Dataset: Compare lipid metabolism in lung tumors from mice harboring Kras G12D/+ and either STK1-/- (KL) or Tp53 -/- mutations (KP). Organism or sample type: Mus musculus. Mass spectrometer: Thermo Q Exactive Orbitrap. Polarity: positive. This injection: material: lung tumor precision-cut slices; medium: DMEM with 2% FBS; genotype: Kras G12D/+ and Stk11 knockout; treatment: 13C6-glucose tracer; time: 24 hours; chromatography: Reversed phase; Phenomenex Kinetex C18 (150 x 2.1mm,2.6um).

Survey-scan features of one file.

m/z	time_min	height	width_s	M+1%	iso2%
723.569	11.49	3.0e7	4	40	10
756.553	11.50	2.4e8	5	47	12
759.563	11.50	7.3e7	5	42	9
878.569	11.50	2.3e7	4	65	19
838.558	11.51	1.5e7	8	-	-
738.506	11.52	1.9e7	5	43	12
1459.120	11.53	1.8e7	3	85	41
725.555	11.53	1.6e7	5	41	10
703.575	11.54	1.8e9	5	43	11
1406.141	11.54	6.0e7	3	87	39
714.505	11.54	9.3e6	5	49	15
715.613	11.54	7.3e6	5	54	90
1483.120	11.55	7.2e6	5	93	47
854.568	11.56	3.5e7	4	53	19
857.578	11.56	9.8e6	4	45	12
1409.105	11.57	4.2e7	4	86	38
780.553	11.58	1.4e8	7	47	-
1486.083	11.59	1.8e7	5	93	-
1412.068	11.60	1.3e8	6	86	40
731.621	11.60	6.8e7	6	56	88
735.634	11.60	4.4e7	6	31	52
830.568	11.60	3.7e7	7	53	17
713.560	11.60	3.1e7	7	-	-
833.578	11.60	1.1e7	7	56	-
706.538	11.61	1.9e9	6	44	11
709.547	11.61	3.0e8	6	38	13
719.580	11.61	1.1e8	6	74	98
718.577	11.61	9.2e7	6	-	-
717.574	11.61	8.5e7	6	-	-
723.594	11.61	7.8e7	6	41	52
716.570	11.61	7.5e7	6	-	-
715.567	11.61	5.4e7	6	-	-
714.563	11.61	5.3e7	6	-	-
729.614	11.61	5.2e7	6	70	-
727.607	11.61	3.7e7	6	-	-
712.557	11.61	3.4e7	6	-	-
728.610	11.61	3.2e7	6	-	-
728.519	11.62	1.2e7	8	46	-
768.553	11.63	1.1e7	6	-	-
1462.083	11.64	8.6e6	8	79	-
739.509	11.65	7.7e6	5	25	-
806.568	11.66	6.9e7	4	48	16
809.578	11.66	3.1e7	4	43	14
744.553	11.66	2.4e7	5	41	12
788.521	11.66	1.2e7	5	56	18
814.559	11.66	1.0e7	6	43	-
1488.095	11.66	9.6e6	9	107	48
764.558	11.66	8.9e6	4	53	-
794.589	11.66	8.8e6	4	39	10
785.578	11.67	4.0e7	4	39	11
641.302	11.67	2.7e7	4	25	4
605.550	11.67	2.3e7	4	43	12
782.568	11.68	1.2e8	4	46	13
738.645	11.68	1.6e7	4	56	12
740.557	11.69	1.7e7	4	44	10
729.590	11.69	1.6e7	4	56	14
764.521	11.69	1.4e7	5	53	14
696.496	11.69	9.5e6	4	49	9
1438.084	11.70	3.8e7	4	82	44
790.558	11.70	2.7e7	12	49	13
525.536	11.70	1.0e7	4	28	-
1515.116	11.70	8.0e6	5	51	-
754.626	11.71	1.0e7	6	-	-
747.602	11.72	7.6e7	8	-	-
749.609	11.72	6.1e7	8	37	49
746.599	11.72	5.2e7	8	-	-
744.592	11.72	4.4e7	8	-	-
743.589	11.72	3.8e7	8	-	-
737.568	11.72	3.1e7	8	36	31
742.585	11.72	2.8e7	8	-	-
757.636	11.72	2.3e7	6	76	100
761.650	11.72	2.2e7	7	41	60
756.633	11.72	1.4e7	7	-	-
745.596	11.73	5.9e7	8	-	-
755.629	11.73	1.6e7	7	-	-
753.623	11.73	1.1e7	7	-	-
741.582	11.74	1.8e7	8	-	-
748.606	11.75	3.9e7	8	-	-
1477.143	11.75	1.7e7	6	101	-
1464.099	11.76	3.7e8	6	87	44
1475.136	11.76	1.3e7	6	110	-
1437.137	11.76	1.0e7	5	84	46
735.562	11.77	3.4e8	8	35	-
705.590	11.77	1.6e8	5	43	11
754.534	11.77	1.9e7	9	45	-
732.554	11.77	3.6e9	8	45	12
740.579	11.78	1.6e7	8	-	-
924.801	11.79	1.2e7	5	65	26
820.738	11.80	8.5e7	5	56	16
690.506	11.80	3.5e7	5	40	9
900.801	11.80	1.7e7	6	-	-
840.573	11.80	7.3e6	8	-	-
766.574	11.81	1.2e7	4	49	14
806.569	11.83	1.5e9	4	51	15
809.578	11.83	3.1e8	4	43	12
1538.115	11.83	9.4e7	4	97	-
819.611	11.83	2.4e7	4	74	-
825.632	11.83	1.1e7	4	29	-
816.601	11.83	9.0e6	4	-	-
717.590	11.83	7.4e6	4	35	11
1612.131	11.84	5.9e7	3	93	54
821.618	11.84	2.8e7	4	51	83
817.605	11.84	1.2e7	4	-	-
818.608	11.84	1.2e7	4	-	-
828.550	11.84	1.0e7	4	53	-
815.598	11.84	8.4e6	4	-	-
1514.115	11.85	2.6e7	4	83	-
764.557	11.85	9.8e6	4	46	-
720.553	11.86	8.9e7	5	42	10
1588.130	11.86	5.4e7	3	108	57
723.563	11.86	1.4e7	5	43	17
764.521	11.87	7.7e7	6	50	15
1490.115	11.87	1.6e7	8	93	-
792.602	11.87	9.5e6	6	-	-
801.632	11.87	9.2e6	6	35	-
785.578	11.88	3.9e8	7	42	12
1564.130	11.88	7.8e7	5	106	54
767.531	11.88	4.2e7	7	44	13
793.605	11.88	1.7e7	6	-	-
782.569	11.89	1.3e9	7	51	15
797.619	11.89	2.8e7	6	49	88
795.612	11.89	2.4e7	6	77	-
794.608	11.89	1.6e7	6	-	-
791.598	11.89	7.8e6	6	-	-
1540.131	11.90	1.2e8	5	90	49
1571.154	11.90	7.9e6	5	56	26
761.578	11.91	3.8e8	7	40	11
773.619	11.91	4.1e7	7	52	84
690.542	11.91	3.1e7	7	42	-
770.609	11.91	1.7e7	7	-	-
767.598	11.91	1.1e7	7	-	-
758.569	11.91	1.5e9	7	47	13
1516.130	11.91	8.8e7	6	92	45
771.612	11.91	3.1e7	7	68	-
769.605	11.92	2.0e7	7	-	-
777.633	11.92	1.6e7	7	26	-
1522.084	11.92	1.3e7	6	88	54
768.602	11.93	1.0e7	7	-	-
722.511	11.94	1.8e7	8	48	-
1498.084	11.94	1.8e7	5	83	43
1501.094	11.94	1.3e7	5	62	-
740.522	11.95	1.9e8	6	46	12
743.532	11.95	5.9e7	6	37	11
755.573	11.95	7.6e6	7	51	85
716.522	11.97	1.1e8	6	43	10
766.573	11.97	1.0e7	6	-	-
835.594	11.97	1.0e7	5	64	-
692.558	11.98	8.7e7	6	41	10
832.584	11.98	4.1e7	6	54	18
719.532	11.98	2.8e7	6	39	13
724.528	11.98	8.9e6	6	49	12
790.537	11.99	4.1e7	6	53	15
793.547	11.99	1.1e7	5	47	-
1593.160	12.00	9.6e6	6	67	58
808.584	12.01	4.0e8	6	51	15
811.594	12.01	1.4e8	5	43	15
751.601	12.02	2.4e7	5	44	-
746.569	12.03	1.3e8	7	46	12
749.579	12.03	1.8e7	6	36	6
766.537	12.04	1.4e8	5	45	13
901.804	12.04	8.7e6	8	28	-
769.548	12.04	3.4e7	5	40	15
742.538	12.05	5.2e7	5	39	10
745.548	12.05	1.1e7	5	-	-
716.558	12.07	9.9e7	5	46	-
900.801	12.07	1.2e7	9	-	-
784.584	12.08	3.3e8	7	-	-
718.574	12.08	1.7e8	4	43	10
787.594	12.08	9.5e7	7	41	18
674.511	12.08	3.3e7	4	43	9
834.600	12.08	1.8e7	5	57	-
870.754	12.08	1.6e7	6	59	20
790.573	12.09	2.2e8	4	54	13
731.606	12.09	7.4e7	3	44	11
820.584	12.09	1.2e7	3	45	15
1518.145	12.11	2.1e7	4	91	50
520.508	12.11	1.9e7	5	46	7
1524.134	12.11	1.6e7	4	116	-
538.519	12.11	1.3e7	5	39	11
1452.135	12.11	1.3e7	5	106	41
1492.131	12.11	7.9e6	6	-	-
756.550	12.11	1.1e7	7	49	-
747.612	12.12	7.8e7	7	-	-
757.645	12.12	3.5e7	7	76	-
763.665	12.13	5.3e7	7	45	67
743.598	12.13	3.4e7	7	-	-
762.662	12.13	3.1e7	7	-	-
741.592	12.13	2.0e7	7	-	-
756.642	12.13	2.0e7	7	-	-
767.679	12.13	1.7e7	7	22	-
1468.131	12.14	2.7e8	5	86	42
746.608	12.14	7.2e7	7	-	-
745.605	12.14	5.4e7	7	-	-
759.652	12.14	4.9e7	7	72	110
753.632	12.14	4.5e7	7	41	49
742.595	12.14	3.1e7	7	-	-
749.618	12.15	9.1e7	7	63	86
744.602	12.15	5.0e7	7	-	-
734.569	12.16	2.4e9	7	45	12
737.578	12.16	4.2e8	7	40	10
748.615	12.16	7.4e7	7	-	-
1482.089	12.16	4.3e7	5	93	-
796.584	12.16	9.1e6	12	-	-
748.526	12.17	2.4e8	6	46	13
1500.136	12.17	2.8e7	5	101	-
768.579	12.17	2.0e7	3	19	-
1526.150	12.17	1.8e7	5	88	-
766.573	12.19	1.8e8	6	49	-
792.589	12.19	1.4e8	5	48	13
772.584	12.19	1.2e7	5	51	20
1458.090	12.20	3.6e7	4	94	47
742.574	12.21	4.6e7	5	44	-
1502.147	12.21	2.1e7	7	82	-
1472.048	12.21	1.4e7	4	92	66
724.528	12.22	5.7e8	5	46	-
1448.048	12.22	2.6e7	4	86	48
727.537	12.22	1.8e7	4	31	7
753.553	12.22	1.0e7	9	49	17
669.334	12.23	1.6e7	5	31	4
768.589	12.24	3.4e8	5	50	13
1494.148	12.25	3.9e7	6	86	40
1484.105	12.25	2.9e7	5	88	57
700.527	12.25	3.9e7	6	47	8
774.542	12.25	3.3e7	6	48	15
1528.166	12.25	2.7e7	5	89	47
744.590	12.26	6.7e7	6	45	-
1523.172	12.26	4.8e7	6	74	38
1505.168	12.26	8.8e6	7	65	55
763.594	12.27	3.9e8	7	41	15
1520.163	12.27	7.7e7	5	91	49
775.634	12.27	4.6e7	7	58	93
772.624	12.27	2.0e7	6	-	-
770.617	12.27	1.0e7	6	-	-
789.681	12.27	9.6e6	6	52	88
760.585	12.28	1.5e9	7	48	13
773.627	12.28	3.3e7	7	77	-
771.620	12.28	2.1e7	6	-	-
769.613	12.28	8.1e6	5	-	-
726.543	12.29	1.1e8	6	46	10
779.648	12.29	2.3e7	7	37	30
818.605	12.29	1.8e7	7	59	18
729.553	12.29	1.5e7	6	39	13
1526.188	12.29	1.0e7	5	52	-
787.675	12.29	7.9e6	7	-	-
721.548	12.31	1.5e7	6	43	15
1510.121	12.31	1.2e7	5	90	46
718.538	12.32	7.0e7	6	46	13
702.544	12.32	1.1e7	5	39	8
1570.177	12.32	8.1e6	10	-	-
750.543	12.32	1.6e8	6	48	12
540.535	12.34	1.6e7	5	37	7
733.622	12.34	1.4e7	5	41	14
1554.182	12.34	8.4e6	5	86	57
748.585	12.35	4.2e7	9	42	-
783.637	12.35	1.6e7	5	48	22
794.605	12.36	1.7e8	5	53	14
944.770	12.37	7.0e7	10	68	22
714.618	12.37	5.4e7	10	53	14
752.559	12.38	5.6e7	5	48	12
803.631	12.38	2.3e7	5	56	14
770.605	12.38	1.8e7	12	-	-
1594.178	12.38	8.4e6	4	106	-
834.600	12.39	4.2e8	5	54	17
837.610	12.39	7.6e7	5	43	15
755.569	12.39	8.7e6	5	36	20
792.553	12.40	2.2e8	5	52	16
795.563	12.40	3.9e7	5	43	19
1644.194	12.41	8.7e6	4	112	73
1571.180	12.42	8.9e6	5	-	-
762.543	12.42	7.4e6	7	50	11
810.600	12.43	8.3e8	6	52	17
813.610	12.43	2.1e8	6	43	17
1620.194	12.43	2.6e7	4	96	64
1596.194	12.45	2.2e7	5	109	57
1578.146	12.45	1.5e7	5	96	58
768.553	12.46	4.1e8	7	47	14
792.619	12.46	8.6e6	9	34	21
789.610	12.47	1.5e8	8	42	18
1528.168	12.47	2.0e7	5	93	48
1504.168	12.47	1.8e7	5	98	60
1536.098	12.47	1.6e7	5	84	52
1554.144	12.47	1.3e7	5	111	53
1572.191	12.47	1.2e7	6	104	55
786.600	12.48	5.6e8	7	48	15
809.653	12.48	6.5e7	10	54	15
728.607	12.48	1.0e7	5	47	-
1436.142	12.48	9.5e6	4	97	-
771.608	12.48	8.4e6	11	23	17
718.574	12.49	4.3e8	7	44	-
730.614	12.49	1.3e7	5	41	85
744.553	12.50	9.8e7	6	46	13
747.563	12.50	1.4e7	7	37	19
738.543	12.51	1.1e7	7	45	-
676.527	12.52	1.4e7	6	42	9
1438.154	12.52	1.1e7	6	77	71
720.589	12.54	4.2e8	6	43	10
732.631	12.54	1.0e7	6	69	98
730.624	12.54	7.4e6	6	66	-
839.626	12.56	2.4e7	6	46	23
550.628	12.56	1.3e7	10	44	9
836.616	12.57	1.0e8	6	55	18
794.569	12.57	6.8e7	5	49	16
779.632	12.58	5.0e7	6	48	11
774.600	12.58	2.8e7	7	50	13
900.801	12.58	1.8e7	23	-	-
777.610	12.58	7.5e6	7	34	-
785.653	12.59	8.2e6	6	50	-
829.647	12.60	1.6e7	6	53	15
820.621	12.60	1.2e7	7	-	-
744.590	12.61	9.8e7	6	47	-
702.543	12.62	1.8e8	6	46	11
901.804	12.62	1.1e7	22	40	-
794.605	12.63	6.3e7	6	52	-
870.754	12.63	6.1e7	16	60	19
755.568	12.64	1.6e7	5	34	21
824.770	12.65	8.4e6	16	-	-
709.550	12.66	1.1e7	5	47	15
746.605	12.66	2.7e8	6	46	11
706.540	12.66	1.8e7	5	46	12
663.453	12.67	1.7e8	5	45	11
704.559	12.67	2.4e7	5	46	11
680.480	12.67	1.7e7	5	47	10
812.616	12.68	1.6e8	6	50	17
770.569	12.68	3.6e7	5	43	14
818.605	12.68	2.9e7	6	54	-
815.626	12.68	2.6e7	6	47	26
776.558	12.70	1.7e8	6	50	-
796.621	12.70	1.1e8	6	47	18
759.637	12.70	4.6e7	6	47	13
755.578	12.71	1.6e7	4	40	57
682.540	12.73	2.3e7	6	41	12
685.550	12.73	1.3e7	5	45	11
762.600	12.75	3.3e8	7	47	13
765.610	12.75	1.1e8	7	44	16
824.616	12.75	8.2e6	6	58	19
777.651	12.75	7.7e6	7	68	92
794.709	12.76	1.8e7	7	58	15
752.559	12.77	2.4e8	6	50	-
778.574	12.77	4.5e7	12	53	12
820.621	12.77	3.1e7	8	52	-
755.568	12.78	7.9e6	3	27	-
862.631	12.79	9.7e6	16	49	-
728.559	12.80	2.7e7	10	44	9
523.472	12.80	2.5e7	5	35	9
658.540	12.80	1.5e7	5	45	16
526.482	12.80	1.3e7	5	38	11
661.550	12.80	1.1e7	5	48	11
558.509	12.80	8.8e6	5	35	10
822.637	12.81	2.5e7	7	56	20
770.605	12.81	1.4e7	8	-	-
780.587	12.81	7.6e6	6	-	-
842.645	12.82	1.3e7	12	84	38
773.624	12.82	1.0e7	10	25	-
950.817	12.82	8.2e6	43	-	-
785.653	12.84	8.5e7	9	54	16
634.540	12.84	1.2e7	5	41	13
754.574	12.85	4.1e7	6	45	13
697.365	12.85	3.9e7	5	32	4
772.621	12.86	2.1e7	10	-	-
788.616	12.86	4.7e8	6	51	16
746.569	12.86	1.2e8	6	45	14
791.626	12.86	1.2e8	6	44	20
1576.225	12.88	8.4e6	5	97	56
838.631	12.89	1.0e8	8	51	20
841.641	12.89	2.8e7	12	-	-
796.585	12.90	8.9e7	6	46	15
1599.278	12.91	7.9e6	5	105	51
811.668	12.93	9.8e8	7	53	16
833.650	12.94	1.5e7	8	-	-
584.525	12.95	4.2e7	7	39	9
587.535	12.95	1.1e7	6	37	9
549.488	12.96	5.8e7	6	39	9
552.497	12.96	1.5e7	6	35	9
834.653	12.97	7.5e6	8	28	-
972.734	12.99	7.3e6	6	77	24
831.694	13.00	9.9e6	7	56	21
658.540	13.01	8.5e7	5	44	12
661.550	13.02	5.8e7	5	42	9
616.530	13.02	1.1e7	5	41	9
641.514	13.02	1.0e7	5	42	13
787.669	13.03	1.9e7	7	45	18
814.631	13.05	6.6e7	8	47	19
817.641	13.06	2.1e7	7	46	31
846.754	13.08	2.1e8	15	61	18
799.669	13.08	3.6e7	12	51	13
758.221	13.08	1.6e7	4	59	43
694.649	13.08	1.2e7	21	-	-
634.540	13.11	1.1e8	5	43	11
637.550	13.11	4.8e7	5	38	8
617.514	13.11	2.7e7	5	42	10
599.503	13.11	1.6e7	5	43	11
620.524	13.11	1.2e7	5	37	9
639.495	13.11	9.5e6	5	36	10
849.763	13.11	7.3e6	15	-	-
970.785	13.12	5.6e7	18	-	-
746.606	13.12	2.2e7	7	43	10
837.684	13.12	2.1e7	8	59	18
925.725	13.12	1.4e7	18	58	23
822.601	13.12	9.9e6	6	58	19
972.792	13.13	1.3e7	18	28	-
